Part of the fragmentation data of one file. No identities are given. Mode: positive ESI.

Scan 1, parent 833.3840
Mass: 316.2232 185.1287
Abund: 1000 271

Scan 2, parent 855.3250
Mass: 279.1711
Abund: 1000

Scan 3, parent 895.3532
Mass: 279.1711
Abund: 1000

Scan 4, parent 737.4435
Mass: 477.1973 612.1715 725.2201
Abund: 1000 270 65

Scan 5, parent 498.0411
Mass: 431.0301 345.9768 361.9716 287.9718 259.9766 278.0106 271.9766 414.0261 316.9721 231.9790 403.0338 329.0332 221.9613
Abund: 1000 457 302 213 205 147 146 129 119 97 76 61 58

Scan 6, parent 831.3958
Mass: 316.2232 185.1287 344.2531
Abund: 1000 271 59

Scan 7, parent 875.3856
Mass: 316.2232 245.1868 185.1287 344.2531
Abund: 1000 410 271 59

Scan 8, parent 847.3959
Mass: 316.2232 185.1287 344.2531
Abund: 1000 271 59

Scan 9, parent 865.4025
Mass: 279.1711 185.1287
Abund: 1000 43

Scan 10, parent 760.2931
Mass: 760.2924 757.4094 660.2423 669.3285 720.2956 451.1703 686.2881 712.2378 608.2316 718.2800
Abund: 1000 493 378 145 126 58 46 39 34 29

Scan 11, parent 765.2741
Mass: 760.2924 757.4094 660.2423 451.1703 686.2881
Abund: 1000 493 378 58 46

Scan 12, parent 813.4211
Mass: 304.1671 759.1201 375.1264 542.1023 681.2917
Abund: 1000 405 297 71 42

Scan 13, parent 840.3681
Mass: 445.1634 423.0368 566.0509 304.1671 773.1381
Abund: 1000 394 331 276 85

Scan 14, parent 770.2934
Mass: 770.2887
Abund: 1000

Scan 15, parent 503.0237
Mass: 332.9684 298.9660
Abund: 1000 81

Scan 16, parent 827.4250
Mass: 302.2071 362.2052
Abund: 1000 298

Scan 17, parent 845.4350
Mass: 302.2071 362.2052 304.1671 773.1381
Abund: 1000 298 184 56

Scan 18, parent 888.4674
Mass: 527.2708 791.1484 599.0844
Abund: 1000 137 40

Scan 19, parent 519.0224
Mass: 332.9684 476.0179
Abund: 1000 58

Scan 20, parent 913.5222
Mass: 527.2708 791.1484 599.0844
Abund: 1000 137 40

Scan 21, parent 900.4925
Mass: 527.2708 791.1484 423.0368 566.0509 599.0844
Abund: 1000 137 51 43 40

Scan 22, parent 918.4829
Mass: 527.2708 791.1484 599.0844
Abund: 1000 137 40

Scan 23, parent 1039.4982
Mass: 580.1834
Abund: 1000

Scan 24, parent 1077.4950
Mass: 580.1834
Abund: 1000

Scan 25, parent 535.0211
Mass: 332.9684
Abund: 1000

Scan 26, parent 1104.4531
Mass: 580.1834 1089.4459
Abund: 1000 68

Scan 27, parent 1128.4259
Mass: 580.1834 1106.4500 1089.4459
Abund: 1000 544 68

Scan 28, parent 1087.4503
Mass: 580.1834
Abund: 1000

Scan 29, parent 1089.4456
Mass: 580.1834
Abund: 1000

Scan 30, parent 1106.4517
Mass: 580.1834 1106.4500 1089.4459
Abund: 1000 544 68

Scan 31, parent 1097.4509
Mass: 580.1834 996.5994 1089.4459
Abund: 1000 156 68

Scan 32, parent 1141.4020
Mass: 580.1834 1106.4500 1089.4459
Abund: 1000 544 68

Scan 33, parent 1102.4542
Mass: 580.1834 1089.4459
Abund: 1000 68

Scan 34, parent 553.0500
Mass: 527.9314
Abund: 1000

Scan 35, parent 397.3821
Mass: 70.0654 383.1565 192.1131 162.0801 292.1000 210.1243 342.1357 370.1550 145.0294 150.0848 334.1102
Abund: 1000 233 96 82 78 72 68 56 54 51 41

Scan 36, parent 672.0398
Mass: 527.9314 544.9349 546.9481
Abund: 1000 213 78

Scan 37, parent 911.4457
Mass: 527.2708
Abund: 1000

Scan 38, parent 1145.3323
Mass: 996.5994
Abund: 1000

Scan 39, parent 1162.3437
Mass: 1162.3420
Abund: 1000

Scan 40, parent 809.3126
Mass: 790.3748
Abund: 1000

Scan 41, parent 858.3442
Mass: 279.1711 451.1165 309.1805
Abund: 1000 105 76

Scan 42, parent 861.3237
Mass: 279.1711 318.1818 451.1165 309.1805
Abund: 1000 629 105 76

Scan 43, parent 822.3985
Mass: 279.1711 318.1818 451.1165 309.1805
Abund: 1000 629 105 76

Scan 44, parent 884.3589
Mass: 279.1711 451.1165 309.1805
Abund: 1000 105 76

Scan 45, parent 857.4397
Mass: 279.1711 451.1165
Abund: 1000 105

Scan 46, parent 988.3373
Mass: 374.2276
Abund: 1000

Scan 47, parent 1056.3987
Mass: 502.1850 342.2380 656.1570 484.1733
Abund: 1000 989 164 119

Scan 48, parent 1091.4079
Mass: 484.1733 374.2276 1013.3900
Abund: 1000 432 71

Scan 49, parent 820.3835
Mass: 318.1818 309.1805 205.0974
Abund: 1000 121 50

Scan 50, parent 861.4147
Mass: 279.1711 318.1818 451.1165 309.1805
Abund: 1000 629 105 76

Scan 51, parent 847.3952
Mass: 279.1711 318.1818 309.1805
Abund: 1000 629 76

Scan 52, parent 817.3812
Mass: 279.1711 318.1818 451.1165 309.1805
Abund: 1000 629 105 76

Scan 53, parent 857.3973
Mass: 279.1711 318.1818 309.1805
Abund: 1000 629 76

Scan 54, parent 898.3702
Mass: 279.1711 318.1818 451.1165 309.1805
Abund: 1000 629 105 76

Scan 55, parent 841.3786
Mass: 279.1711 318.1818 451.1165 309.1805
Abund: 1000 629 105 76

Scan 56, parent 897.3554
Mass: 279.1711 318.1818 309.1805
Abund: 1000 629 76

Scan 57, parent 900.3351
Mass: 279.1711 318.1818 451.1165 309.1805
Abund: 1000 629 105 76

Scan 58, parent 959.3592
Mass: 279.1711 309.1805
Abund: 1000 76

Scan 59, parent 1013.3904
Mass: 502.1850 342.2380 656.1570 484.1733 374.2276
Abund: 1000 989 164 119 52

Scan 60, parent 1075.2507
Mass: 342.2380 364.2224
Abund: 1000 56

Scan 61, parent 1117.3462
Mass: 656.1570 1013.3900
Abund: 1000 52

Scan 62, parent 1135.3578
Mass: 656.1570 530.2148 1135.3564
Abund: 1000 680 335

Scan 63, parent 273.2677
Mass: 254.1033 247.1073 119.0528 256.1269 123.0744
Abund: 1000 519 384 355 59

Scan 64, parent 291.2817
Mass: 273.1271 86.0970 119.0528
Abund: 1000 332 161

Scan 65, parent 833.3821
Mass: 318.1818 309.1805 205.0974 570.0441
Abund: 1000 121 50 49

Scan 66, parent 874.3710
Mass: 318.1818 309.1805 205.0974 570.0441
Abund: 1000 121 50 49

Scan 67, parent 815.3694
Mass: 318.1818 309.1805 205.0974 570.0441
Abund: 1000 121 50 49

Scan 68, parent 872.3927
Mass: 318.1818 309.1805 205.0974 570.0441
Abund: 1000 121 50 49

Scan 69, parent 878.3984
Mass: 318.1818 309.1805 205.0974 570.0441
Abund: 1000 121 50 49

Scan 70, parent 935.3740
Mass: 342.2380 570.0441 912.3410 364.2224
Abund: 1000 96 83 56

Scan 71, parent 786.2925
Mass: 770.2887
Abund: 1000

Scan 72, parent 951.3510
Mass: 570.0441 912.3410 364.2224
Abund: 1000 872 584

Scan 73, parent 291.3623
Mass: 79.0539
Abund: 1000

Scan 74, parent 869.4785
Mass: 364.2224
Abund: 1000
